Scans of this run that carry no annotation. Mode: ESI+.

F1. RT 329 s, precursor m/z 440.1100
120.0049|0.06 153.9872|0.03 164.0341|0.33 173.0463|0.06 175.9685|0.06 180.0145|0.03 211.0087|0.17 219.9949|0.03 232.9883|0.41 251.0018|0.37 255.0436|0.08 277.0143|1.00 295.0305|0.06 299.0561|0.03 308.0321|0.21 320.0782|0.03 321.0419|0.63 352.0571|0.33 396.0850|0.18 440.1108|0.18

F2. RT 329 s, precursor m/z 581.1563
164.0359|0.06 277.0190|0.09 305.0744|0.04 308.0247|0.05 321.0470|0.10 330.0051|0.06 348.0237|0.04 352.0571|0.08 374.0417|0.13 396.0850|0.21 418.0636|0.48 440.1108|1.00 446.1310|0.04 462.0898|0.93 537.1191|0.08 581.1624|0.36

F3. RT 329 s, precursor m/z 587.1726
164.0324|0.18 305.0793|0.22 446.1310|1.00 587.1677|0.06

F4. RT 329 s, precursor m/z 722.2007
164.0306|0.06 305.0867|0.18 402.0930|0.04 440.1196|0.06 446.1251|0.34 462.0928|0.06 484.0755|0.04 559.1066|0.19 581.1556|0.24 587.1813|0.05 603.1442|1.00 722.2112|0.27

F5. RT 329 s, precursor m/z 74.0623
40.0203|0.07 41.0295|0.21 42.0366|0.14 43.0181|0.21 44.0502|0.28 45.0350|0.21 45.9049|0.06 47.9360|0.06 49.8631|0.07 51.0802|0.06 51.9821|0.06 53.0156|0.14 54.0004|0.21 55.0443|0.06 56.0520|0.65 57.0369|1.00 57.9565|0.06 58.3015|0.06 59.0378|0.21 60.1455|0.07 72.0504|0.07 74.0600|0.14

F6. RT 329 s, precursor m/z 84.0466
41.0412|0.23 41.9155|0.12 42.0348|1.00 43.0191|0.23 44.0492|0.10 50.0767|0.10 51.9253|0.10 54.0397|0.12 56.0530|0.46 57.0167|0.12 59.0054|0.10 75.9220|0.10 76.1009|0.10 76.9726|0.10 78.0676|0.10 84.0489|0.35

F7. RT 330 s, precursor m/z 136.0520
40.9548|0.09 43.0061|0.09 45.0388|0.10 46.0107|0.09 47.9380|0.09 49.9366|0.09 50.9958|0.09 56.0520|0.20 57.8955|0.09 58.0057|0.09 62.9591|0.10 63.9498|0.09 65.0118|0.10 67.0306|0.10 75.9256|0.09 77.0379|0.20 91.0551|0.20 92.0272|0.20 94.0388|0.10 106.9062|0.10 109.0162|0.20 119.0369|1.00

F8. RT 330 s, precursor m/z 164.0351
62.9836|1.00

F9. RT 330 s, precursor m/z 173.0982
62.9836|0.06 70.0673|1.00

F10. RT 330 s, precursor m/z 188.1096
42.0357|0.03 56.0499|0.03 60.0463|0.03 70.0661|0.03 84.0463|1.00 85.0296|0.06 102.0568|0.03 130.0537|0.16

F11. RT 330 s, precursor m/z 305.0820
62.9836|0.06 120.0064|0.32 164.0360|1.00

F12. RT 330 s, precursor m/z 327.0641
62.9836|0.05 98.9866|0.04 117.9905|0.03 120.0080|0.21 141.9881|1.00 159.9986|0.07 164.0360|0.63 239.0096|0.10 257.0202|0.03

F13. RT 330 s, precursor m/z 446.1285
120.0064|0.05 164.0342|1.00 305.0843|0.19

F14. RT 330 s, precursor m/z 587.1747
164.0324|0.27 305.0793|0.28 446.1281|1.00 587.1711|0.04

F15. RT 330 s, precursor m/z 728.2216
164.0342|0.06 305.0793|0.16 446.1281|1.00 587.1746|0.16 609.1508|0.05 728.2251|0.18

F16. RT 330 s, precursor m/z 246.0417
62.9836|0.71 120.0080|1.00 164.0360|0.72

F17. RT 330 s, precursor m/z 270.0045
62.9825|0.07 84.9661|0.05 104.9953|0.04 120.0064|0.08 128.9566|1.00 141.9931|0.06 164.0324|0.07

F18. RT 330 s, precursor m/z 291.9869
128.9566|1.00 134.0279|0.04

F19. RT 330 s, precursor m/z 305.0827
62.9825|0.08 120.0064|0.35 164.0342|1.00

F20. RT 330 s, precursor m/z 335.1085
62.9847|0.03 120.0064|0.26 128.9598|0.03 164.0360|0.51 203.0620|0.11 245.0724|0.02 317.1007|0.06 335.1051|1.00

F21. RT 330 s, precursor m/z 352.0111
104.9953|0.03 128.9566|1.00 141.9898|0.03

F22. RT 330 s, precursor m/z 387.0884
120.0064|0.15 128.9550|0.05 164.0360|1.00 305.0769|0.03

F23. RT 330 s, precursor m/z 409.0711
62.9825|0.05 120.0049|0.14 128.9550|0.07 134.0181|0.07 141.9898|0.53 160.0022|0.05 164.0378|1.00 186.0204|0.07 215.0104|0.05 223.9943|0.09 239.0118|0.94 244.9404|0.05 257.0157|0.09 283.0394|0.14 291.9824|0.07 297.0278|0.09 321.0067|0.15 327.0986|0.07 339.0244|0.07 396.3172|0.05

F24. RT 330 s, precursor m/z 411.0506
128.9550|1.00 141.9881|0.04 164.0360|0.09 165.0347|0.09 215.0124|0.04 237.9982|0.05 239.0052|0.06 260.9941|0.11 269.9931|0.04 278.9991|0.05 305.0180|0.39 323.0293|0.06 349.0443|0.09

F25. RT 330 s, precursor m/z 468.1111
49.0684|0.06 76.9713|0.06 120.0018|0.18 128.9566|0.97 141.9864|0.24 164.0324|0.30 234.9252|0.73 239.0074|0.88 274.9202|0.24 275.0717|0.12 279.9905|0.24 283.0347|0.36 305.0204|0.12 312.0210|0.18 327.0630|0.18 334.0101|0.12 336.0319|1.00 345.9555|0.36 354.0270|0.24 374.0499|0.12 380.0617|0.12 385.9585|0.12

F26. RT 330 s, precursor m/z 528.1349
120.0049|0.03 164.0324|0.92 305.0843|1.00 327.0655|0.04 336.0242|0.06 387.0885|0.26 424.0764|0.03 446.1221|0.69 468.1121|0.03

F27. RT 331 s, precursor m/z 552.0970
128.9582|0.40 164.0342|1.00 165.0347|0.11 261.0554|0.07 274.9132|0.11 283.0370|0.07 305.0818|0.26 306.0841|0.11 316.9281|0.11 328.0601|0.07 345.9582|0.23 349.0495|0.61 381.0377|0.11 385.9585|0.30 387.0941|0.14 388.0790|0.11 402.0367|0.49 411.0475|0.37 411.1729|0.07 420.0430|0.07 446.1310|0.40 490.0896|0.29

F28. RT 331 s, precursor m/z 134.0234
40.0532|0.86 52.0185|0.86 52.9470|0.86 56.0214|0.86 58.9860|0.86 64.0386|0.86 66.9156|0.86 67.0156|0.86 74.0285|0.86 78.0303|0.86 79.0541|0.86 79.8684|0.86 83.1122|1.00 86.0799|0.86 87.8861|0.86 93.0140|0.86 93.9747|0.86 94.9856|0.86 98.0478|0.86 103.8478|0.86 106.0751|0.86 107.9462|0.86

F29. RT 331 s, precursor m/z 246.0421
62.9825|0.62 120.0079|1.00 164.0341|0.66

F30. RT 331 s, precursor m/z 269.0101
104.9952|1.00

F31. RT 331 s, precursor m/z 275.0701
62.9814|0.04 104.9952|0.41 120.0079|0.11 128.9566|1.00 134.0213|0.03 164.0341|0.18

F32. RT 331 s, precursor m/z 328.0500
62.9825|0.10 120.0064|0.37 164.0341|1.00

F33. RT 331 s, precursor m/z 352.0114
104.9952|0.35 105.9999|0.14 128.9566|1.00 141.9864|0.04 164.0341|0.05 188.0037|0.04

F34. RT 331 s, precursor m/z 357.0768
62.9825|0.03 104.9967|0.06 120.0048|0.20 128.9582|0.80 134.0213|0.13 164.0323|1.00 234.9251|0.09

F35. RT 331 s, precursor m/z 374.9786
128.9582|1.00

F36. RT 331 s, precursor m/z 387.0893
62.9836|0.05 120.0064|0.13 128.9566|0.38 164.0359|1.00

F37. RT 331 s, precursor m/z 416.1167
62.9836|0.04 111.0476|0.04 120.0064|0.08 128.9566|1.00 130.9656|0.04 164.0341|0.53 234.9272|0.04 247.9585|0.90 249.9631|0.04 265.9670|0.12 275.0669|0.04 291.9799|0.45 305.0842|0.04 310.0059|0.04 353.9264|0.04 379.1935|0.04

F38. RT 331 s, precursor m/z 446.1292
73.0247|0.07 84.9596|0.07 105.9883|0.07 108.9252|0.14 120.0110|0.14 128.9566|0.77 129.9624|0.07 134.0165|0.07 164.0305|1.00 173.9700|0.07 187.0126|0.07 200.0353|0.07 217.9050|0.07 234.9165|0.07 247.9563|0.14 250.9484|0.07 261.0553|0.07 265.9555|0.07 268.9871|0.07 292.9725|0.14 305.0793|0.76 316.9380|0.14

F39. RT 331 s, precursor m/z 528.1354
104.9952|0.31 120.0048|0.10 128.9566|1.00 164.0377|0.57 187.0049|0.19 233.7891|0.10 269.0079|0.15 292.9774|0.40 304.0295|0.10 305.0817|0.38 316.9330|0.24 340.8874|0.15 369.9703|0.10 374.9745|0.24 387.0884|0.19 398.9485|0.19 422.8963|0.10 446.1309|0.38 446.8585|0.19 456.9832|0.15 480.9359|0.19 481.9503|0.15

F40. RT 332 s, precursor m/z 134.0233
40.9611|0.86 49.0006|0.86 49.9763|1.00 52.9277|0.86 57.0051|0.86 57.9534|0.86 58.9958|0.86 61.0075|0.86 63.0406|0.86 64.9869|0.86 71.9110|0.86 72.9107|0.86 78.0491|0.86 84.9714|0.86 86.0070|0.86 88.0720|0.86 98.1120|0.86 98.9196|0.86 99.8738|0.86 102.0740|0.86 107.0036|0.86 111.1410|0.86

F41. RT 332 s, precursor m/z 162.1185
43.0191|0.81 44.0511|0.05 45.0577|0.03 57.0337|0.21 58.0658|0.19 59.0746|0.09 60.0823|1.00 61.0316|0.03 85.0310|0.93 102.0938|0.72 103.0403|0.65 162.1176|0.16

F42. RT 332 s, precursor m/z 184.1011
43.0182|0.05 44.0502|0.05 47.9059|0.05 56.9224|0.05 57.0369|0.16 58.0636|0.11 59.0746|0.11 60.0812|0.57 73.9488|0.05 83.9382|0.05 85.0297|0.26 91.1195|0.05 98.9839|0.05 100.1127|0.11 102.0967|1.00 103.0389|0.44 106.9615|0.05 109.0530|0.05 119.8403|0.05 125.0245|0.32 162.1212|0.11 164.8633|0.05

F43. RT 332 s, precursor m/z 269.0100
104.9954|1.00

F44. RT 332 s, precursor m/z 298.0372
104.9968|0.61 134.0231|1.00

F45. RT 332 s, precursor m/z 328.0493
62.9826|0.12 120.0050|0.40 134.0231|0.03 164.0343|1.00

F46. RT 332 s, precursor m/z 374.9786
128.9583|1.00

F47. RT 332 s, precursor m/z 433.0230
104.9954|1.00 187.0013|0.98 269.0082|0.06

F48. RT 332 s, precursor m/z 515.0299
104.9939|0.19 187.0032|0.88 269.0105|1.00

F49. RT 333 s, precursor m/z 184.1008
44.0279|0.17 44.9503|0.20 45.9984|0.17 49.0459|0.17 49.9546|0.17 54.9673|0.17 57.0466|0.17 58.0680|0.40 58.9300|0.17 59.0790|0.40 60.0639|0.20 61.0053|0.17 65.8839|0.17 66.8836|0.17 67.0687|0.17 71.0745|0.17 98.9869|0.20 102.0926|0.80 125.0215|1.00 132.0118|0.20 148.0263|0.20 167.0488|0.20

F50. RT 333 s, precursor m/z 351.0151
104.9955|1.00 187.0016|0.12

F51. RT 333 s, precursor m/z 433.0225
104.9955|1.00 187.0016|0.80 269.0109|0.04

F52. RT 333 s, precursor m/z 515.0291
104.9955|0.18 187.0016|0.81 269.0086|1.00

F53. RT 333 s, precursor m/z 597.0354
104.9955|0.04 187.0016|0.16 269.0086|1.00 433.0205|0.04

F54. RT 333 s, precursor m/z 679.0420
187.0016|0.05 269.0086|1.00 351.0144|0.14 433.0205|0.63 515.0284|0.10

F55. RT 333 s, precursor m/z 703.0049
128.9569|0.12 187.0016|0.04 269.0086|0.13 292.9733|1.00 374.9781|0.43 433.0205|0.03 456.9844|0.36 538.9916|0.18

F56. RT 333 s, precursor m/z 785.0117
128.9569|0.06 186.9996|0.05 269.0063|0.08 292.9709|0.47 374.9781|0.37 456.9844|0.71 538.9916|1.00 620.9955|0.43 702.9940|0.08

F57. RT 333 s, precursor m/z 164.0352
62.9838|1.00

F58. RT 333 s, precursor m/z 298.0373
134.0233|1.00

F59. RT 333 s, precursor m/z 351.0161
104.9969|1.00 187.0035|0.11

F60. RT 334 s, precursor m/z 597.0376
104.9955|0.13 187.0035|0.17 269.0109|1.00 433.0205|0.04

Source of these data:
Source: Homo sapiens
Mass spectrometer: ABI Sciex 6600 TripleTOF
Material: breast cancer cells
Genotype: YEATS8 knockdown
Strain: MCF-7
Run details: sample source: MCF-7 cell; chromatography: Reversed phase; ACQUITY UPLC BEH Amide (100 x 2.1mm,1.7um)
Dataset: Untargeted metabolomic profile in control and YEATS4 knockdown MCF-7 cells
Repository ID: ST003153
